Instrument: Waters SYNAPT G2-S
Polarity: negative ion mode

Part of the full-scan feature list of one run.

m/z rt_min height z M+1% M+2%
447.126 4.81 8.0e2 - - -
405.175 4.81 7.4e2 - - -
253.143 4.81 3.9e2 - - -
235.941 4.81 3.4e2 - - -
593.146 4.81 3.2e2 - - -
385.184 4.83 1.5e3 1 21 -
336.857 4.83 4.9e2 - - -
429.207 4.83 3.3e2 - - -
316.122 4.83 2.6e2 - - -
347.169 4.84 2.4e3 1 22 -
377.194 4.84 1.7e3 1 14 -
273.984 4.84 6.3e2 - - -
343.084 4.84 4.3e2 - - -
488.156 4.86 2.3e3 1 28 -
586.120 4.86 1.1e3 - - -
359.115 4.86 7.3e2 - - -
196.885 4.86 3.8e2 - - -
405.211 4.86 3.2e2 - - -
335.123 4.86 3.0e2 - - -
467.029 4.86 2.7e2 - - -
186.113 4.88 3.5e3 1 13 -
284.150 4.88 8.1e2 - - -
321.154 4.88 7.3e2 - - -
384.021 4.88 4.7e2 - - -
347.206 4.88 4.0e2 - - -
264.073 4.90 4.7e3 1 17 -
439.157 4.90 7.6e2 - - -
210.077 4.90 6.8e2 - - -
515.113 4.90 6.8e2 - - -
553.154 4.90 5.8e2 - - -
409.160 4.90 4.9e2 - - -
119.035 4.90 4.6e2 - - -
459.089 4.90 3.8e2 - - -
441.171 4.91 3.3e3 1 21 -
509.103 4.91 1.1e3 - - -
457.138 4.91 8.9e2 - - -
411.162 4.91 6.2e2 - - -
607.061 4.91 5.8e2 - - -
531.172 4.91 5.2e2 - - -
537.123 4.91 5.2e2 - - -
